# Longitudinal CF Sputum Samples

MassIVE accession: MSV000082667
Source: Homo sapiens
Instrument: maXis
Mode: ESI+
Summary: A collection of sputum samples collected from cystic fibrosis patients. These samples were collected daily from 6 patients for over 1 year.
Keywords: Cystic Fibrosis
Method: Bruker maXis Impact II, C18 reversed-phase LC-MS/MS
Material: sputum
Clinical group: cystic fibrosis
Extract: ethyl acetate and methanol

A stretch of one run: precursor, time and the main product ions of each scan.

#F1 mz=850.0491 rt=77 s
|| mass/charge || Height ||
|| 205.093 || 5 ||
|| 283.003 || 7 ||
|| 318.108 || 5 ||
|| 442.763 || 6 ||
|| 456.064 || 7 ||
|| 492.076 || 5 ||
|| 514.894 || 5 ||
|| 604.067 || 4 ||
|| 621.516 || 6 ||
|| 650.659 || 5 ||
|| 658.093 || 5 ||
|| 681.272 || 4 ||
|| 686.254 || 5 ||
|| 760.717 || 5 ||
|| 808.002 || 100 ||
|| 808.957 || 5 ||
|| 809.008 || 33 ||
|| 810.014 || 10 ||

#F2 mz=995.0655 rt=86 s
|| mass/charge || Height ||
|| 411.128 || 6 ||
|| 518.965 || 6 ||
|| 673.772 || 9 ||
|| 675.874 || 7 ||
|| 683.947 || 7 ||
|| 688.136 || 6 ||
|| 706.872 || 6 ||
|| 708.548 || 6 ||
|| 720.889 || 6 ||
|| 720.995 || 9 ||
|| 765.827 || 8 ||
|| 768.217 || 6 ||
|| 805.464 || 6 ||
|| 841.026 || 6 ||
|| 916.559 || 7 ||
|| 922.011 || 100 ||
|| 923.022 || 15 ||
|| 955.994 || 6 ||

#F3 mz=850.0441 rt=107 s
|| mass/charge || Height ||
|| 170.044 || 5 ||
|| 432.100 || 6 ||
|| 441.214 || 6 ||
|| 553.838 || 6 ||
|| 557.308 || 6 ||
|| 591.944 || 6 ||
|| 613.173 || 5 ||
|| 618.108 || 7 ||
|| 626.982 || 9 ||
|| 655.989 || 6 ||
|| 659.388 || 6 ||
|| 715.036 || 5 ||
|| 747.807 || 7 ||
|| 748.743 || 5 ||
|| 754.107 || 6 ||
|| 808.000 || 100 ||
|| 809.008 || 17 ||
|| 810.002 || 6 ||

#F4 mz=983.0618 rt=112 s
|| mass/charge || Height ||
|| 205.095 || 5 ||
|| 251.127 || 6 ||
|| 489.470 || 5 ||
|| 574.109 || 7 ||
|| 576.816 || 6 ||
|| 616.410 || 7 ||
|| 646.051 || 5 ||
|| 650.772 || 6 ||
|| 754.807 || 10 ||
|| 785.005 || 5 ||
|| 785.538 || 7 ||
|| 795.421 || 8 ||
|| 805.882 || 5 ||
|| 865.106 || 6 ||
|| 922.012 || 100 ||
|| 923.017 || 13 ||
|| 938.317 || 5 ||

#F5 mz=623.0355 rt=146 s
|| mass/charge || Height ||
|| 112.081 || 84 ||
|| 283.123 || 62 ||
|| 288.124 || 60 ||
|| 290.937 || 69 ||
|| 354.837 || 69 ||
|| 360.157 || 57 ||
|| 367.093 || 62 ||
|| 393.973 || 91 ||
|| 422.862 || 58 ||
|| 457.925 || 59 ||
|| 476.990 || 91 ||
|| 480.946 || 67 ||
|| 491.996 || 62 ||
|| 492.116 || 68 ||
|| 506.839 || 73 ||
|| 509.005 || 61 ||
|| 620.310 || 60 ||
|| 623.031 || 100 ||

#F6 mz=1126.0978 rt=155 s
|| mass/charge || Height ||
|| 188.070 || 44 ||
|| 189.069 || 8 ||
|| 205.100 || 100 ||
|| 206.099 || 6 ||
|| 207.101 || 7 ||
|| 432.192 || 7 ||
|| 625.162 || 6 ||
|| 637.418 || 6 ||
|| 780.104 || 6 ||
|| 851.799 || 7 ||
|| 905.686 || 9 ||
|| 922.007 || 44 ||
|| 922.931 || 9 ||
|| 923.022 || 6 ||
|| 944.005 || 8 ||
|| 944.078 || 6 ||
|| 962.033 || 7 ||
|| 1124.153 || 7 ||

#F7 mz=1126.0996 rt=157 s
|| mass/charge || Height ||
|| 164.935 || 5 ||
|| 188.069 || 53 ||
|| 205.095 || 100 ||
|| 206.095 || 16 ||
|| 240.161 || 6 ||
|| 475.247 || 5 ||
|| 489.353 || 6 ||
|| 528.548 || 7 ||
|| 566.261 || 5 ||
|| 604.932 || 5 ||
|| 794.643 || 6 ||
|| 849.072 || 6 ||
|| 899.970 || 6 ||
|| 922.010 || 37 ||
|| 923.002 || 5 ||
|| 925.295 || 9 ||
|| 947.360 || 8 ||
|| 975.225 || 6 ||

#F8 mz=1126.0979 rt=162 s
|| mass/charge || Height ||
|| 159.114 || 4 ||
|| 188.069 || 100 ||
|| 189.072 || 16 ||
|| 205.097 || 94 ||
|| 206.100 || 20 ||
|| 393.183 || 4 ||
|| 484.204 || 4 ||
|| 541.243 || 3 ||
|| 625.317 || 4 ||
|| 653.285 || 4 ||
|| 685.292 || 3 ||
|| 727.608 || 4 ||
|| 758.857 || 4 ||
|| 802.629 || 4 ||
|| 921.997 || 49 ||
|| 923.024 || 9 ||
|| 981.799 || 4 ||
|| 1064.281 || 3 ||

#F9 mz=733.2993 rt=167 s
|| mass/charge || Height ||
|| 184.078 || 16 ||
|| 202.077 || 14 ||
|| 226.120 || 11 ||
|| 230.074 || 31 ||
|| 244.128 || 11 ||
|| 245.077 || 16 ||
|| 359.118 || 37 ||
|| 360.119 || 15 ||
|| 372.178 || 13 ||
|| 374.116 || 12 ||
|| 472.170 || 15 ||
|| 488.165 || 100 ||
|| 489.171 || 19 ||
|| 584.225 || 14 ||
|| 601.245 || 26 ||
|| 602.259 || 12 ||
|| 730.814 || 11 ||
|| 733.301 || 19 ||

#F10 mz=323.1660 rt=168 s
|| mass/charge || Height ||
|| 86.097 || 16 ||
|| 93.045 || 43 ||
|| 95.061 || 12 ||
|| 103.057 || 18 ||
|| 110.071 || 100 ||
|| 111.072 || 10 ||
|| 113.072 || 22 ||
|| 115.088 || 11 ||
|| 120.080 || 43 ||
|| 125.064 || 10 ||
|| 129.100 || 21 ||
|| 130.103 || 13 ||
|| 147.065 || 11 ||
|| 157.179 || 11 ||
|| 198.098 || 16 ||
|| 202.104 || 11 ||
|| 231.120 || 14 ||
|| 243.101 || 10 ||

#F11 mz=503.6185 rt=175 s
|| mass/charge || Height ||
|| 129.102 || 100 ||
|| 130.104 || 34 ||
|| 147.110 || 36 ||
|| 185.165 || 46 ||
|| 189.119 || 48 ||
|| 197.126 || 33 ||
|| 217.086 || 38 ||
|| 228.095 || 33 ||
|| 240.134 || 54 ||
|| 241.136 || 34 ||
|| 243.132 || 88 ||
|| 244.093 || 99 ||
|| 245.122 || 37 ||
|| 260.157 || 41 ||
|| 263.139 || 35 ||
|| 369.179 || 41 ||
|| 370.178 || 39 ||
|| 501.278 || 36 ||

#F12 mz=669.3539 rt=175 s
|| mass/charge || Height ||
|| 129.104 || 27 ||
|| 226.118 || 25 ||
|| 227.107 || 26 ||
|| 229.154 || 39 ||
|| 230.113 || 100 ||
|| 231.115 || 31 ||
|| 243.132 || 26 ||
|| 263.113 || 37 ||
|| 274.129 || 21 ||
|| 281.125 || 62 ||
|| 297.154 || 50 ||
|| 320.129 || 21 ||
|| 325.154 || 35 ||
|| 326.166 || 29 ||
|| 338.144 || 35 ||
|| 343.194 || 24 ||
|| 451.227 || 21 ||
|| 669.361 || 53 ||

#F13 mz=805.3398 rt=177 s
|| mass/charge || Height ||
|| 129.101 || 17 ||
|| 213.082 || 14 ||
|| 226.118 || 24 ||
|| 229.118 || 11 ||
|| 229.157 || 11 ||
|| 243.137 || 15 ||
|| 253.129 || 14 ||
|| 266.114 || 11 ||
|| 310.145 || 11 ||
|| 355.159 || 11 ||
|| 373.168 || 15 ||
|| 415.247 || 13 ||
|| 433.175 || 23 ||
|| 503.259 || 11 ||
|| 668.291 || 17 ||
|| 686.291 || 13 ||
|| 803.361 || 30 ||
|| 805.334 || 100 ||

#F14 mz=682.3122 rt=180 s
|| mass/charge || Height ||
|| 116.072 || 32 ||
|| 217.115 || 18 ||
|| 226.118 || 30 ||
|| 229.152 || 25 ||
|| 230.111 || 14 ||
|| 243.135 || 15 ||
|| 244.131 || 21 ||
|| 345.152 || 16 ||
|| 410.172 || 21 ||
|| 471.259 || 15 ||
|| 480.212 || 15 ||
|| 502.243 || 16 ||
|| 613.373 || 16 ||
|| 644.293 || 58 ||
|| 662.332 || 15 ||
|| 679.371 || 23 ||
|| 680.342 || 27 ||
|| 682.312 || 100 ||

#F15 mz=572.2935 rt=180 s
|| mass/charge || Height ||
|| 110.071 || 10 ||
|| 129.101 || 11 ||
|| 201.120 || 7 ||
|| 203.106 || 7 ||
|| 215.139 || 6 ||
|| 217.082 || 5 ||
|| 217.120 || 6 ||
|| 229.154 || 100 ||
|| 230.154 || 9 ||
|| 231.098 || 6 ||
|| 243.131 || 10 ||
|| 245.078 || 19 ||
|| 258.143 || 7 ||
|| 267.108 || 6 ||
|| 314.137 || 6 ||
|| 348.161 || 10 ||
|| 570.287 || 17 ||
|| 572.297 || 7 ||

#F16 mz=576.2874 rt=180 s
|| mass/charge || Height ||
|| 110.072 || 12 ||
|| 201.123 || 11 ||
|| 202.084 || 7 ||
|| 215.138 || 10 ||
|| 217.117 || 10 ||
|| 229.119 || 6 ||
|| 229.152 || 18 ||
|| 234.143 || 11 ||
|| 243.137 || 7 ||
|| 245.077 || 6 ||
|| 320.173 || 13 ||
|| 321.174 || 10 ||
|| 348.166 || 34 ||
|| 471.736 || 7 ||
|| 558.275 || 6 ||
|| 573.320 || 7 ||
|| 574.308 || 15 ||
|| 576.289 || 100 ||

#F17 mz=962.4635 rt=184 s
|| mass/charge || Height ||
|| 203.099 || 7 ||
|| 354.174 || 10 ||
|| 464.216 || 7 ||
|| 475.278 || 8 ||
|| 488.262 || 8 ||
|| 517.300 || 6 ||
|| 560.296 || 7 ||
|| 572.292 || 10 ||
|| 575.263 || 6 ||
|| 621.241 || 6 ||
|| 644.410 || 6 ||
|| 752.161 || 7 ||
|| 843.118 || 7 ||
|| 861.407 || 10 ||
|| 941.340 || 8 ||
|| 958.971 || 6 ||
|| 960.453 || 8 ||
|| 962.470 || 100 ||

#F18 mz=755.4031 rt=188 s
|| mass/charge || Height ||
|| 214.118 || 19 ||
|| 230.113 || 78 ||
|| 231.111 || 16 ||
|| 285.152 || 15 ||
|| 314.145 || 19 ||
|| 325.150 || 17 ||
|| 327.203 || 27 ||
|| 343.196 || 59 ||
|| 385.219 || 25 ||
|| 398.239 || 26 ||
|| 413.214 || 33 ||
|| 481.276 || 22 ||
|| 498.305 || 30 ||
|| 499.310 || 13 ||
|| 509.273 || 20 ||
|| 526.295 || 100 ||
|| 527.301 || 38 ||
|| 755.405 || 80 ||

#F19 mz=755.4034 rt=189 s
|| mass/charge || Height ||
|| 214.118 || 26 ||
|| 230.112 || 94 ||
|| 314.142 || 18 ||
|| 325.151 || 24 ||
|| 327.202 || 21 ||
|| 343.195 || 52 ||
|| 385.216 || 34 ||
|| 398.238 || 39 ||
|| 413.211 || 33 ||
|| 438.230 || 31 ||
|| 481.283 || 20 ||
|| 498.303 || 35 ||
|| 499.303 || 17 ||
|| 509.273 || 26 ||
|| 515.247 || 21 ||
|| 526.297 || 100 ||
|| 527.301 || 31 ||
|| 755.404 || 86 ||

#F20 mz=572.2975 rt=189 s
|| mass/charge || Height ||
|| 129.101 || 12 ||
|| 132.100 || 7 ||
|| 183.150 || 8 ||
|| 201.124 || 10 ||
|| 203.099 || 13 ||
|| 215.138 || 13 ||
|| 229.154 || 100 ||
|| 230.155 || 14 ||
|| 231.099 || 11 ||
|| 243.132 || 8 ||
|| 245.076 || 11 ||
|| 313.187 || 8 ||
|| 328.219 || 7 ||
|| 442.223 || 14 ||
|| 456.206 || 8 ||
|| 464.716 || 8 ||
|| 507.264 || 9 ||
|| 572.292 || 13 ||

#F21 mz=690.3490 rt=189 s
|| mass/charge || Height ||
|| 136.076 || 7 ||
|| 185.091 || 14 ||
|| 185.126 || 17 ||
|| 189.086 || 7 ||
|| 215.139 || 7 ||
|| 229.117 || 7 ||
|| 243.134 || 8 ||
|| 251.105 || 20 ||
|| 268.126 || 10 ||
|| 286.136 || 9 ||
|| 338.135 || 6 ||
|| 387.222 || 8 ||
|| 417.180 || 7 ||
|| 435.190 || 100 ||
|| 436.193 || 16 ||
|| 506.225 || 18 ||
|| 688.362 || 11 ||
|| 690.348 || 18 ||

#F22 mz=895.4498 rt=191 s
|| mass/charge || Height ||
|| 187.107 || 5 ||
|| 200.098 || 5 ||
|| 203.100 || 8 ||
|| 229.153 || 6 ||
|| 230.112 || 10 ||
|| 330.160 || 6 ||
|| 407.189 || 5 ||
|| 413.237 || 5 ||
|| 453.280 || 5 ||
|| 473.196 || 5 ||
|| 522.290 || 5 ||
|| 528.206 || 5 ||
|| 676.340 || 7 ||
|| 693.356 || 21 ||
|| 694.359 || 11 ||
|| 892.430 || 8 ||
|| 893.463 || 8 ||
|| 895.455 || 100 ||

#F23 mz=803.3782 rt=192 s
|| mass/charge || Height ||
|| 201.124 || 18 ||
|| 215.136 || 20 ||
|| 311.134 || 18 ||
|| 389.126 || 22 ||
|| 415.254 || 88 ||
|| 424.222 || 40 ||
|| 442.228 || 24 ||
|| 472.275 || 20 ||
|| 555.203 || 26 ||
|| 559.314 || 24 ||
|| 573.212 || 27 ||
|| 650.274 || 40 ||
|| 668.289 || 100 ||
|| 669.287 || 40 ||
|| 686.295 || 84 ||
|| 687.299 || 26 ||
|| 801.418 || 24 ||
|| 803.376 || 85 ||

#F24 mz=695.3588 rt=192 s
|| mass/charge || Height ||
|| 136.073 || 28 ||
|| 215.139 || 41 ||
|| 229.153 || 61 ||
|| 230.113 || 33 ||
|| 243.131 || 53 ||
|| 344.155 || 28 ||
|| 357.176 || 44 ||
|| 360.132 || 30 ||
|| 383.224 || 54 ||
|| 422.204 || 27 ||
|| 481.205 || 76 ||
|| 549.265 || 26 ||
|| 574.312 || 31 ||
|| 692.356 || 74 ||
|| 693.313 || 35 ||
|| 693.359 || 33 ||
|| 693.404 || 35 ||
|| 695.361 || 100 ||

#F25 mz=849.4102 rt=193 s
|| mass/charge || Height ||
|| 213.088 || 6 ||
|| 229.157 || 3 ||
|| 230.116 || 4 ||
|| 263.138 || 3 ||
|| 320.170 || 4 ||
|| 348.165 || 16 ||
|| 349.176 || 3 ||
|| 484.233 || 3 ||
|| 502.250 || 21 ||
|| 503.253 || 8 ||
|| 560.247 || 7 ||
|| 609.325 || 3 ||
|| 639.309 || 5 ||
|| 661.291 || 5 ||
|| 700.313 || 3 ||
|| 807.997 || 7 ||
|| 831.386 || 3 ||
|| 849.411 || 100 ||

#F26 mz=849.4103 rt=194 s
|| mass/charge || Height ||
|| 229.158 || 3 ||
|| 263.137 || 3 ||
|| 314.135 || 4 ||
|| 348.167 || 9 ||
|| 349.168 || 3 ||
|| 445.214 || 2 ||
|| 502.252 || 15 ||
|| 503.251 || 4 ||
|| 560.240 || 2 ||
|| 621.305 || 3 ||
|| 639.312 || 2 ||
|| 718.320 || 3 ||
|| 807.997 || 9 ||
|| 831.394 || 3 ||
|| 832.406 || 2 ||
|| 846.407 || 3 ||
|| 847.423 || 3 ||
|| 849.409 || 100 ||

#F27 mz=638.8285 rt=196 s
|| mass/charge || Height ||
|| 215.138 || 62 ||
|| 229.151 || 30 ||
|| 240.134 || 26 ||
|| 243.136 || 31 ||
|| 342.201 || 26 ||
|| 360.131 || 45 ||
|| 382.206 || 49 ||
|| 400.215 || 57 ||
|| 414.233 || 100 ||
|| 415.237 || 38 ||
|| 464.248 || 34 ||
|| 481.274 || 36 ||
|| 526.302 || 25 ||
|| 535.286 || 29 ||
|| 570.317 || 23 ||
|| 636.289 || 39 ||
|| 636.354 || 52 ||
|| 638.825 || 49 ||

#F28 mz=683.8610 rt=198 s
|| mass/charge || Height ||
|| 129.104 || 7 ||
|| 187.107 || 5 ||
|| 229.117 || 6 ||
|| 229.153 || 33 ||
|| 263.140 || 6 ||
|| 286.176 || 8 ||
|| 318.181 || 6 ||
|| 458.223 || 6 ||
|| 470.294 || 7 ||
|| 483.216 || 12 ||
|| 566.331 || 5 ||
|| 674.370 || 11 ||
|| 674.850 || 5 ||
|| 675.351 || 5 ||
|| 681.323 || 7 ||
|| 681.394 || 8 ||
|| 682.309 || 8 ||
|| 683.861 || 100 ||

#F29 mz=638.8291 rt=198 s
|| mass/charge || Height ||
|| 120.080 || 12 ||
|| 132.101 || 12 ||
|| 215.138 || 32 ||
|| 226.116 || 13 ||
|| 243.140 || 15 ||
|| 245.127 || 12 ||
|| 279.092 || 17 ||
|| 311.169 || 12 ||
|| 342.201 || 17 ||
|| 360.131 || 26 ||
|| 365.192 || 12 ||
|| 382.209 || 18 ||
|| 400.215 || 16 ||
|| 414.232 || 100 ||
|| 415.232 || 15 ||
|| 481.273 || 12 ||
|| 636.335 || 22 ||
|| 637.294 || 16 ||

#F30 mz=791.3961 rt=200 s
|| mass/charge || Height ||
|| 173.092 || 7 ||
|| 185.091 || 4 ||
|| 229.152 || 8 ||
|| 230.109 || 5 ||
|| 233.095 || 4 ||
|| 251.104 || 11 ||
|| 268.129 || 8 ||
|| 286.141 || 4 ||
|| 286.175 || 22 ||
|| 357.212 || 12 ||
|| 399.175 || 5 ||
|| 417.176 || 6 ||
|| 435.191 || 100 ||
|| 436.193 || 19 ||
|| 437.191 || 9 ||
|| 506.226 || 21 ||
|| 619.306 || 4 ||
|| 791.393 || 32 ||

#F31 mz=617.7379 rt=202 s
|| mass/charge || Height ||
|| 120.080 || 56 ||
|| 166.084 || 79 ||
|| 185.163 || 55 ||
|| 187.107 || 28 ||
|| 201.122 || 27 ||
|| 213.158 || 31 ||
|| 215.138 || 35 ||
|| 243.132 || 30 ||
|| 253.087 || 30 ||
|| 277.117 || 27 ||
|| 279.168 || 100 ||
|| 280.171 || 25 ||
|| 328.116 || 28 ||
|| 338.151 || 44 ||
|| 343.223 || 27 ||
|| 615.300 || 34 ||
|| 615.331 || 25 ||
|| 615.848 || 25 ||

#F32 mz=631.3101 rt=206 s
|| mass/charge || Height ||
|| 86.098 || 27 ||
|| 132.102 || 27 ||
|| 186.124 || 36 ||
|| 187.108 || 25 ||
|| 229.117 || 26 ||
|| 229.152 || 48 ||
|| 243.137 || 41 ||
|| 259.094 || 24 ||
|| 260.157 || 25 ||
|| 263.137 || 42 ||
|| 300.164 || 42 ||
|| 350.169 || 66 ||
|| 429.237 || 28 ||
|| 444.196 || 24 ||
|| 628.326 || 30 ||
|| 629.325 || 30 ||
|| 629.376 || 45 ||
|| 631.303 || 100 ||

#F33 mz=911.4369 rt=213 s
|| mass/charge || Height ||
|| 215.140 || 31 ||
|| 229.119 || 24 ||
|| 249.107 || 36 ||
|| 258.146 || 63 ||
|| 260.160 || 20 ||
|| 293.110 || 27 ||
|| 371.227 || 78 ||
|| 421.212 || 22 ||
|| 489.276 || 24 ||
|| 523.200 || 22 ||
|| 534.287 || 75 ||
|| 541.216 || 53 ||
|| 663.338 || 46 ||
|| 792.372 || 44 ||
|| 793.371 || 32 ||
|| 907.471 || 41 ||
|| 909.456 || 25 ||
|| 911.435 || 100 ||

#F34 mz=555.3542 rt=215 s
|| mass/charge || Height ||
|| 120.082 || 6 ||
|| 129.102 || 11 ||
|| 136.074 || 5 ||
|| 147.113 || 11 ||
|| 218.148 || 11 ||
|| 229.153 || 15 ||
|| 254.150 || 6 ||
|| 258.148 || 14 ||
|| 284.126 || 4 ||
|| 295.163 || 7 ||
|| 297.156 || 12 ||
|| 325.152 || 10 ||
|| 331.236 || 5 ||
|| 371.230 || 10 ||
|| 438.231 || 5 ||
|| 496.356 || 7 ||
|| 553.806 || 5 ||
|| 555.355 || 100 ||

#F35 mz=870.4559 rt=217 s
|| mass/charge || Height ||
|| 287.133 || 6 ||
|| 398.168 || 32 ||
|| 399.169 || 9 ||
|| 469.237 || 6 ||
|| 497.236 || 25 ||
|| 511.248 || 7 ||
|| 610.322 || 8 ||
|| 622.286 || 15 ||
|| 628.327 || 100 ||
|| 629.330 || 30 ||
|| 640.294 || 25 ||
|| 641.295 || 7 ||
|| 721.349 || 14 ||
|| 722.348 || 8 ||
|| 739.363 || 25 ||
|| 740.363 || 12 ||
|| 852.456 || 7 ||
|| 870.458 || 70 ||

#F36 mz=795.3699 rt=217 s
|| mass/charge || Height ||
|| 120.077 || 31 ||
|| 169.098 || 52 ||
|| 216.097 || 45 ||
|| 229.158 || 70 ||
|| 243.131 || 32 ||
|| 263.145 || 45 ||
|| 384.187 || 40 ||
|| 464.206 || 31 ||
|| 471.252 || 38 ||
|| 515.229 || 32 ||
|| 518.227 || 30 ||
|| 580.281 || 100 ||
|| 581.279 || 31 ||
|| 582.319 || 30 ||
|| 584.307 || 26 ||
|| 660.282 || 26 ||
|| 792.406 || 28 ||
|| 795.367 || 54 ||

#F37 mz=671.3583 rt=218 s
|| mass/charge || Height ||
|| 129.102 || 12 ||
|| 136.076 || 11 ||
|| 187.146 || 11 ||
|| 199.108 || 17 ||
|| 201.123 || 20 ||
|| 215.136 || 12 ||
|| 217.153 || 9 ||
|| 227.102 || 100 ||
|| 228.104 || 9 ||
|| 229.115 || 9 ||
|| 229.153 || 26 ||
|| 243.131 || 13 ||
|| 251.120 || 14 ||
|| 326.171 || 60 ||
|| 327.174 || 11 ||
|| 443.248 || 81 ||
|| 444.251 || 14 ||
|| 671.355 || 9 ||

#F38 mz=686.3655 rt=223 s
|| mass/charge || Height ||
|| 136.076 || 22 ||
|| 169.133 || 40 ||
|| 197.126 || 29 ||
|| 201.085 || 30 ||
|| 215.138 || 43 ||
|| 227.101 || 27 ||
|| 229.116 || 27 ||
|| 229.154 || 100 ||
|| 243.133 || 26 ||
|| 244.090 || 41 ||
|| 284.155 || 20 ||
|| 314.172 || 38 ||
|| 318.183 || 35 ||
|| 326.166 || 21 ||
|| 327.129 || 49 ||
|| 345.141 || 34 ||
|| 588.301 || 66 ||
|| 589.300 || 20 ||

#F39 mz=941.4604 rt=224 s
|| mass/charge || Height ||
|| 211.143 || 8 ||
|| 293.113 || 6 ||
|| 374.206 || 15 ||
|| 411.257 || 9 ||
|| 503.250 || 15 ||
|| 504.252 || 6 ||
|| 531.205 || 17 ||
|| 556.312 || 5 ||
|| 560.273 || 7 ||
|| 574.320 || 8 ||
|| 685.351 || 6 ||
|| 703.365 || 11 ||
|| 704.365 || 6 ||
|| 741.344 || 100 ||
|| 742.348 || 38 ||
|| 743.350 || 7 ||
|| 760.386 || 6 ||
|| 941.462 || 62 ||

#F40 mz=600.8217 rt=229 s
|| mass/charge || Height ||
|| 116.069 || 61 ||
|| 136.073 || 37 ||
|| 212.103 || 35 ||
|| 229.119 || 57 ||
|| 229.154 || 64 ||
|| 243.132 || 35 ||
|| 297.190 || 45 ||
|| 333.681 || 52 ||
|| 357.176 || 39 ||
|| 358.159 || 77 ||
|| 382.203 || 54 ||
|| 382.712 || 55 ||
|| 430.738 || 45 ||
|| 444.259 || 56 ||
|| 471.248 || 35 ||
|| 472.255 || 100 ||
|| 517.277 || 36 ||
|| 569.307 || 36 ||

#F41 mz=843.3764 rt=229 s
|| mass/charge || Height ||
|| 229.151 || 21 ||
|| 263.139 || 14 ||
|| 264.138 || 7 ||
|| 360.117 || 6 ||
|| 391.162 || 9 ||
|| 455.244 || 7 ||
|| 469.287 || 9 ||
|| 473.239 || 7 ||
|| 507.284 || 7 ||
|| 584.231 || 11 ||
|| 619.786 || 8 ||
|| 657.295 || 7 ||
|| 725.349 || 11 ||
|| 840.403 || 19 ||
|| 840.894 || 13 ||
|| 841.401 || 20 ||
|| 841.458 || 12 ||
|| 843.376 || 100 ||

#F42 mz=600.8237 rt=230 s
|| mass/charge || Height ||
|| 116.070 || 60 ||
|| 227.102 || 24 ||
|| 229.155 || 29 ||
|| 285.158 || 26 ||
|| 297.192 || 45 ||
|| 323.171 || 22 ||
|| 325.186 || 31 ||
|| 333.684 || 42 ||
|| 358.160 || 20 ||
|| 359.166 || 25 ||
|| 382.210 || 100 ||
|| 382.710 || 34 ||
|| 430.736 || 27 ||
|| 444.259 || 33 ||
|| 472.253 || 78 ||
|| 535.284 || 31 ||
|| 536.285 || 24 ||
|| 569.302 || 27 ||

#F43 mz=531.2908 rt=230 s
|| mass/charge || Height ||
|| 86.096 || 4 ||
|| 120.080 || 18 ||
|| 129.103 || 4 ||
|| 159.092 || 5 ||
|| 187.143 || 7 ||
|| 189.086 || 4 ||
|| 201.121 || 4 ||
|| 205.094 || 3 ||
|| 215.138 || 100 ||
|| 216.139 || 9 ||
|| 217.080 || 10 ||
|| 229.155 || 6 ||
|| 243.132 || 3 ||
|| 300.149 || 3 ||
|| 318.181 || 4 ||
|| 362.206 || 7 ||
|| 410.223 || 4 ||
|| 424.731 || 4 ||

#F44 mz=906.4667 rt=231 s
|| mass/charge || Height ||
|| 120.082 || 1 ||
|| 244.131 || 1 ||
|| 288.201 || 1 ||
|| 343.163 || 6 ||
|| 418.229 || 1 ||
|| 471.257 || 3 ||
|| 501.166 || 1 ||
|| 547.287 || 1 ||
|| 619.264 || 2 ||
|| 677.392 || 2 ||
|| 776.375 || 1 ||
|| 793.385 || 3 ||
|| 889.448 || 2 ||
|| 902.525 || 1 ||
|| 903.507 || 3 ||
|| 904.414 || 1 ||
|| 904.511 || 3 ||
|| 906.466 || 100 ||

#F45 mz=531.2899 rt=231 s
|| mass/charge || Height ||
|| 86.100 || 4 ||
|| 110.070 || 4 ||
|| 120.079 || 17 ||
|| 143.116 || 5 ||
|| 159.092 || 8 ||
|| 187.144 || 15 ||
|| 189.087 || 8 ||
|| 201.120 || 10 ||
|| 215.139 || 100 ||
|| 216.142 || 10 ||
|| 217.080 || 7 ||
|| 229.116 || 9 ||
|| 229.152 || 7 ||
|| 263.138 || 9 ||
|| 286.137 || 6 ||
|| 313.154 || 10 ||
|| 318.180 || 4 ||
|| 362.204 || 5 ||

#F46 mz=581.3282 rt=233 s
|| mass/charge || Height ||
|| 136.076 || 22 ||
|| 159.091 || 24 ||
|| 169.133 || 22 ||
|| 189.124 || 20 ||
|| 201.123 || 32 ||
|| 215.138 || 41 ||
|| 229.157 || 49 ||
|| 230.076 || 22 ||
|| 233.149 || 44 ||
|| 243.143 || 21 ||
|| 247.141 || 43 ||
|| 273.131 || 23 ||
|| 274.118 || 23 ||
|| 300.151 || 25 ||
|| 346.211 || 24 ||
|| 417.248 || 24 ||
|| 579.757 || 24 ||
|| 581.331 || 100 ||

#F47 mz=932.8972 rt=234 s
|| mass/charge || Height ||
|| 245.184 || 14 ||
|| 429.270 || 100 ||
|| 430.270 || 20 ||
|| 453.209 || 8 ||
|| 516.303 || 39 ||
|| 582.247 || 14 ||
|| 697.276 || 6 ||
|| 720.358 || 8 ||
|| 796.349 || 23 ||
|| 797.346 || 7 ||
|| 858.347 || 14 ||
|| 858.840 || 16 ||
|| 867.339 || 7 ||
|| 867.845 || 8 ||
|| 884.413 || 7 ||
|| 923.902 || 7 ||
|| 924.893 || 7 ||
|| 932.894 || 30 ||

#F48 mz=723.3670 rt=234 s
|| mass/charge || Height ||
|| 169.095 || 47 ||
|| 185.165 || 76 ||
|| 201.121 || 47 ||
|| 213.159 || 53 ||
|| 215.136 || 46 ||
|| 229.154 || 42 ||
|| 247.128 || 30 ||
|| 286.172 || 31 ||
|| 542.264 || 48 ||
|| 607.814 || 96 ||
|| 608.318 || 100 ||
|| 608.815 || 37 ||
|| 689.509 || 29 ||
|| 717.029 || 27 ||
|| 720.389 || 31 ||
|| 720.713 || 30 ||
|| 721.379 || 53 ||
|| 723.358 || 53 ||

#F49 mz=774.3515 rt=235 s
|| mass/charge || Height ||
|| 158.043 || 16 ||
|| 227.104 || 13 ||
|| 231.060 || 25 ||
|| 273.070 || 19 ||
|| 326.172 || 11 ||
|| 360.106 || 11 ||
|| 370.086 || 8 ||
|| 388.097 || 100 ||
|| 389.100 || 25 ||
|| 473.187 || 35 ||
|| 474.190 || 13 ||
|| 501.179 || 80 ||
|| 502.185 || 16 ||
|| 542.315 || 11 ||
|| 543.317 || 7 ||
|| 572.217 || 63 ||
|| 573.218 || 16 ||
|| 643.256 || 12 ||

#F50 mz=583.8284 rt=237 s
|| mass/charge || Height ||
|| 101.070 || 41 ||
|| 189.122 || 36 ||
|| 200.100 || 53 ||
|| 212.100 || 41 ||
|| 215.140 || 33 ||
|| 226.122 || 35 ||
|| 229.154 || 100 ||
|| 247.142 || 37 ||
|| 296.149 || 34 ||
|| 325.184 || 67 ||
|| 413.213 || 42 ||
|| 438.232 || 44 ||
|| 453.242 || 59 ||
|| 524.282 || 53 ||
|| 526.300 || 80 ||
|| 581.326 || 66 ||
|| 581.668 || 71 ||
|| 581.996 || 55 ||

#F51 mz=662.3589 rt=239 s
|| mass/charge || Height ||
|| 104.054 || 10 ||
|| 145.097 || 47 ||
|| 173.090 || 60 ||
|| 215.138 || 12 ||
|| 263.137 || 10 ||
|| 299.170 || 15 ||
|| 316.162 || 8 ||
|| 415.253 || 30 ||
|| 419.158 || 14 ||
|| 446.239 || 18 ||
|| 447.238 || 8 ||
|| 529.283 || 9 ||
|| 604.995 || 14 ||
|| 605.324 || 11 ||
|| 605.659 || 9 ||
|| 656.690 || 9 ||
|| 660.366 || 30 ||
|| 662.359 || 100 ||

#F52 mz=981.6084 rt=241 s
|| mass/charge || Height ||
|| 113.072 || 2 ||
|| 215.137 || 5 ||
|| 229.150 || 3 ||
|| 474.223 || 6 ||
|| 507.263 || 3 ||
|| 511.259 || 3 ||
|| 571.281 || 2 ||
|| 860.884 || 4 ||
|| 861.151 || 5 ||
|| 861.386 || 10 ||
|| 861.637 || 10 ||
|| 861.892 || 4 ||
|| 862.133 || 4 ||
|| 862.643 || 3 ||
|| 872.373 || 3 ||
|| 872.637 || 4 ||
|| 872.903 || 4 ||
|| 981.609 || 100 ||

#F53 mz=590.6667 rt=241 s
|| mass/charge || Height ||
|| 120.079 || 15 ||
|| 129.101 || 22 ||
|| 214.119 || 16 ||
|| 215.138 || 34 ||
|| 226.123 || 15 ||
|| 227.174 || 15 ||
|| 229.118 || 30 ||
|| 229.156 || 25 ||
|| 231.097 || 18 ||
|| 233.162 || 30 ||
|| 261.157 || 27 ||
|| 344.177 || 17 ||
|| 345.161 || 16 ||
|| 460.245 || 17 ||
|| 573.330 || 16 ||
|| 588.334 || 18 ||
|| 588.822 || 26 ||
|| 590.665 || 100 ||

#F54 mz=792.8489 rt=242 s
|| mass/charge || Height ||
|| 215.135 || 5 ||
|| 229.154 || 100 ||
|| 230.159 || 17 ||
|| 245.079 || 5 ||
|| 328.224 || 3 ||
|| 455.173 || 5 ||
|| 541.218 || 3 ||
|| 559.233 || 13 ||
|| 560.243 || 6 ||
|| 584.219 || 7 ||
|| 658.335 || 4 ||
|| 699.248 || 7 ||
|| 700.239 || 4 ||
|| 700.358 || 3 ||
|| 787.385 || 3 ||
|| 789.435 || 7 ||
|| 790.447 || 9 ||
|| 792.847 || 4 ||

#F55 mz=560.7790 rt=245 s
|| mass/charge || Height ||
|| 86.096 || 13 ||
|| 132.102 || 25 ||
|| 159.091 || 11 ||
|| 186.086 || 10 ||
|| 201.123 || 13 ||
|| 223.107 || 100 ||
|| 224.112 || 17 ||
|| 231.169 || 26 ||
|| 251.101 || 68 ||
|| 287.132 || 32 ||
|| 316.151 || 22 ||
|| 370.173 || 15 ||
|| 380.145 || 98 ||
|| 381.147 || 18 ||
|| 398.166 || 72 ||
|| 399.168 || 16 ||
|| 493.229 || 26 ||
|| 497.235 || 30 ||

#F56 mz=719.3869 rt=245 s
|| mass/charge || Height ||
|| 115.087 || 17 ||
|| 215.140 || 40 ||
|| 228.133 || 19 ||
|| 229.117 || 27 ||
|| 229.155 || 18 ||
|| 263.138 || 100 ||
|| 264.141 || 17 ||
|| 286.177 || 65 ||
|| 344.143 || 19 ||
|| 387.224 || 27 ||
|| 391.206 || 16 ||
|| 457.225 || 30 ||
|| 490.265 || 29 ||
|| 553.290 || 22 ||
|| 603.322 || 18 ||
|| 607.348 || 20 ||
|| 716.381 || 25 ||
|| 717.409 || 43 ||

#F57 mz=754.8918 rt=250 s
|| mass/charge || Height ||
|| 136.076 || 13 ||
|| 187.108 || 25 ||
|| 201.125 || 12 ||
|| 229.154 || 24 ||
|| 302.145 || 13 ||
|| 460.221 || 26 ||
|| 511.226 || 13 ||
|| 528.258 || 27 ||
|| 529.263 || 12 ||
|| 556.335 || 30 ||
|| 608.307 || 12 ||
|| 624.317 || 15 ||
|| 643.276 || 12 ||
|| 707.255 || 15 ||
|| 752.398 || 22 ||
|| 752.472 || 15 ||
|| 753.381 || 22 ||
|| 754.889 || 100 ||

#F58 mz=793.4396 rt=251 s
|| mass/charge || Height ||
|| 173.131 || 10 ||
|| 229.156 || 18 ||
|| 279.164 || 9 ||
|| 360.117 || 8 ||
|| 390.204 || 12 ||
|| 415.222 || 9 ||
|| 416.229 || 8 ||
|| 512.219 || 10 ||
|| 529.303 || 9 ||
|| 568.238 || 8 ||
|| 635.295 || 8 ||
|| 658.347 || 12 ||
|| 789.432 || 30 ||
|| 790.426 || 30 ||
|| 791.365 || 8 ||
|| 791.442 || 15 ||
|| 791.896 || 9 ||
|| 793.437 || 100 ||

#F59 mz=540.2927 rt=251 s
|| mass/charge || Height ||
|| 120.081 || 9 ||
|| 129.102 || 4 ||
|| 173.128 || 5 ||
|| 201.125 || 3 ||
|| 211.142 || 3 ||
|| 229.155 || 12 ||
|| 231.108 || 3 ||
|| 239.160 || 3 ||
|| 243.138 || 4 ||
|| 249.125 || 9 ||
|| 250.124 || 4 ||
|| 263.138 || 100 ||
|| 264.142 || 23 ||
|| 300.189 || 2 ||
|| 325.145 || 3 ||
|| 376.193 || 4 ||
|| 410.203 || 4 ||
|| 537.762 || 3 ||

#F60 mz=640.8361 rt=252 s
|| mass/charge || Height ||
|| 120.078 || 16 ||
|| 129.101 || 15 ||
|| 136.074 || 10 ||
|| 166.086 || 9 ||
|| 187.110 || 10 ||
|| 201.124 || 13 ||
|| 215.143 || 14 ||
|| 229.155 || 34 ||
|| 243.133 || 9 ||
|| 263.136 || 100 ||
|| 264.144 || 10 ||
|| 265.142 || 10 ||
|| 279.166 || 11 ||
|| 325.188 || 10 ||
|| 328.110 || 8 ||
|| 377.245 || 8 ||
|| 551.358 || 8 ||
|| 585.307 || 13 ||

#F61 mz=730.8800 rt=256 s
|| mass/charge || Height ||
|| 187.143 || 29 ||
|| 202.081 || 35 ||
|| 241.092 || 12 ||
|| 259.103 || 30 ||
|| 263.135 || 16 ||
|| 344.189 || 14 ||
|| 372.188 || 26 ||
|| 415.253 || 62 ||
|| 416.259 || 15 ||
|| 429.213 || 15 ||
|| 504.277 || 16 ||
|| 562.327 || 20 ||
|| 571.343 || 21 ||
|| 597.337 || 16 ||
|| 615.350 || 16 ||
|| 699.407 || 16 ||
|| 727.727 || 16 ||
|| 730.883 || 100 ||

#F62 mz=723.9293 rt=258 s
|| mass/charge || Height ||
|| 86.097 || 35 ||
|| 120.080 || 28 ||
|| 187.143 || 100 ||
|| 215.141 || 35 ||
|| 229.152 || 93 ||
|| 230.156 || 22 ||
|| 316.148 || 69 ||
|| 330.167 || 21 ||
|| 425.769 || 27 ||
|| 429.234 || 39 ||
|| 509.820 || 37 ||
|| 510.335 || 18 ||
|| 518.255 || 21 ||
|| 539.254 || 19 ||
|| 679.706 || 18 ||
|| 722.337 || 57 ||
|| 722.404 || 38 ||
|| 723.926 || 22 ||

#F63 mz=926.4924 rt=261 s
|| mass/charge || Height ||
|| 244.126 || 4 ||
|| 279.134 || 8 ||
|| 341.180 || 5 ||
|| 430.241 || 4 ||
|| 438.223 || 5 ||
|| 458.254 || 5 ||
|| 557.311 || 4 ||
|| 585.315 || 4 ||
|| 632.335 || 16 ||
|| 633.338 || 9 ||
|| 762.332 || 4 ||
|| 875.488 || 4 ||
|| 891.959 || 4 ||
|| 922.010 || 100 ||
|| 923.011 || 57 ||
|| 924.010 || 30 ||
|| 924.461 || 3 ||
|| 924.545 || 4 ||

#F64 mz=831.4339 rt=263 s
|| mass/charge || Height ||
|| 215.138 || 4 ||
|| 535.283 || 4 ||
|| 584.304 || 3 ||
|| 585.310 || 5 ||
|| 600.319 || 3 ||
|| 601.310 || 5 ||
|| 614.830 || 3 ||
|| 666.371 || 3 ||
|| 714.385 || 4 ||
|| 714.881 || 5 ||
|| 729.388 || 7 ||
|| 730.407 || 4 ||
|| 823.428 || 3 ||
|| 827.976 || 4 ||
|| 828.458 || 6 ||
|| 829.121 || 3 ||
|| 829.466 || 6 ||
|| 831.436 || 100 ||

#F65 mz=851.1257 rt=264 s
|| mass/charge || Height ||
|| 187.143 || 42 ||
|| 215.136 || 52 ||
|| 216.142 || 15 ||
|| 326.175 || 17 ||
|| 330.166 || 34 ||
|| 413.239 || 18 ||
|| 415.226 || 15 ||
|| 574.295 || 19 ||
|| 591.274 || 28 ||
|| 738.436 || 17 ||
|| 808.000 || 84 ||
|| 809.002 || 23 ||
|| 845.438 || 17 ||
|| 847.468 || 14 ||
|| 848.482 || 15 ||
|| 849.121 || 20 ||
|| 849.459 || 100 ||
|| 851.124 || 95 ||

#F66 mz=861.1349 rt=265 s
|| mass/charge || Height ||
|| 371.140 || 11 ||
|| 499.266 || 12 ||
|| 548.269 || 12 ||
|| 588.837 || 12 ||
|| 593.309 || 11 ||
|| 728.314 || 11 ||
|| 771.440 || 15 ||
|| 837.705 || 11 ||
|| 853.602 || 11 ||
|| 856.944 || 11 ||
|| 857.935 || 13 ||
|| 858.401 || 19 ||
|| 858.469 || 13 ||
|| 858.509 || 13 ||
|| 859.210 || 11 ||
|| 859.386 || 18 ||
|| 859.490 || 21 ||
|| 861.141 || 100 ||

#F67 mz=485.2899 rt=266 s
|| mass/charge || Height ||
|| 86.095 || 30 ||
|| 120.080 || 100 ||
|| 141.103 || 23 ||
|| 159.090 || 22 ||
|| 169.097 || 32 ||
|| 169.135 || 25 ||
|| 197.127 || 32 ||
|| 199.179 || 98 ||
|| 201.124 || 18 ||
|| 227.172 || 20 ||
|| 229.154 || 77 ||
|| 244.106 || 30 ||
|| 294.181 || 33 ||
|| 316.163 || 60 ||
|| 365.214 || 36 ||
|| 379.193 || 29 ||
|| 430.205 || 36 ||
|| 431.189 || 23 ||

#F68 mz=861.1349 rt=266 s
|| mass/charge || Height ||
|| 229.119 || 14 ||
|| 247.127 || 17 ||
|| 300.116 || 13 ||
|| 491.273 || 12 ||
|| 520.529 || 14 ||
|| 671.336 || 14 ||
|| 806.776 || 18 ||
|| 828.160 || 16 ||
|| 838.626 || 13 ||
|| 844.947 || 19 ||
|| 852.878 || 14 ||
|| 857.128 || 14 ||
|| 857.166 || 17 ||
|| 858.441 || 22 ||
|| 858.518 || 22 ||
|| 858.901 || 16 ||
|| 859.443 || 30 ||
|| 861.138 || 100 ||

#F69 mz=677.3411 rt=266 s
|| mass/charge || Height ||
|| 86.096 || 81 ||
|| 120.082 || 94 ||
|| 129.101 || 95 ||
|| 136.074 || 64 ||
|| 159.092 || 63 ||
|| 202.083 || 50 ||
|| 229.155 || 80 ||
|| 299.166 || 55 ||
|| 342.212 || 48 ||
|| 349.146 || 69 ||
|| 669.906 || 47 ||
|| 674.367 || 63 ||
|| 674.892 || 68 ||
|| 675.089 || 100 ||
|| 675.292 || 53 ||
|| 675.333 || 46 ||
|| 675.408 || 72 ||
|| 677.334 || 76 ||

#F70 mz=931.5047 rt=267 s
|| mass/charge || Height ||
|| 215.134 || 27 ||
|| 229.155 || 75 ||
|| 279.132 || 32 ||
|| 559.345 || 34 ||
|| 561.082 || 26 ||
|| 795.425 || 25 ||
|| 800.426 || 64 ||
|| 843.375 || 32 ||
|| 927.489 || 26 ||
|| 927.682 || 35 ||
|| 927.739 || 29 ||
|| 928.199 || 45 ||
|| 928.443 || 100 ||
|| 928.558 || 26 ||
|| 928.723 || 77 ||
|| 928.959 || 34 ||
|| 929.455 || 46 ||
|| 929.538 || 30 ||

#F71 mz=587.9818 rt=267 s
|| mass/charge || Height ||
|| 120.081 || 78 ||
|| 136.073 || 30 ||
|| 165.102 || 42 ||
|| 197.092 || 57 ||
|| 214.117 || 93 ||
|| 215.135 || 30 ||
|| 229.155 || 48 ||
|| 276.129 || 88 ||
|| 312.127 || 25 ||
|| 329.142 || 100 ||
|| 330.151 || 48 ||
|| 342.206 || 36 ||
|| 397.205 || 85 ||
|| 517.307 || 26 ||
|| 522.300 || 23 ||
|| 561.315 || 23 ||
|| 586.329 || 33 ||
|| 587.986 || 63 ||

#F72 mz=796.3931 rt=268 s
|| mass/charge || Height ||
|| 169.133 || 21 ||
|| 197.129 || 41 ||
|| 213.088 || 44 ||
|| 229.153 || 100 ||
|| 230.156 || 23 ||
|| 373.148 || 58 ||
|| 379.190 || 22 ||
|| 430.210 || 21 ||
|| 437.206 || 77 ||
|| 438.206 || 22 ||
|| 486.240 || 27 ||
|| 547.288 || 23 ||
|| 568.243 || 40 ||
|| 573.267 || 27 ||
|| 655.315 || 31 ||
|| 682.340 || 21 ||
|| 713.860 || 31 ||
|| 770.410 || 25 ||

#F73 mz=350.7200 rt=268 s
|| mass/charge || Height ||
|| 106.066 || 8 ||
|| 112.090 || 7 ||
|| 114.038 || 18 ||
|| 118.085 || 9 ||
|| 120.082 || 9 ||
|| 131.118 || 7 ||
|| 141.102 || 13 ||
|| 160.043 || 27 ||
|| 198.126 || 9 ||
|| 201.123 || 100 ||
|| 229.118 || 38 ||
|| 242.148 || 15 ||
|| 279.167 || 8 ||
|| 293.182 || 8 ||
|| 298.169 || 10 ||
|| 315.189 || 9 ||
|| 342.201 || 18 ||
|| 343.192 || 9 ||

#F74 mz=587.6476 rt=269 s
|| mass/charge || Height ||
|| 120.081 || 48 ||
|| 129.103 || 34 ||
|| 159.088 || 38 ||
|| 169.098 || 72 ||
|| 197.091 || 38 ||
|| 214.117 || 35 ||
|| 229.119 || 42 ||
|| 229.155 || 65 ||
|| 230.080 || 60 ||
|| 263.136 || 57 ||
|| 279.162 || 33 ||
|| 329.144 || 100 ||
|| 332.228 || 34 ||
|| 343.169 || 33 ||
|| 379.199 || 47 ||
|| 397.206 || 93 ||
|| 517.303 || 53 ||
|| 535.253 || 34 ||
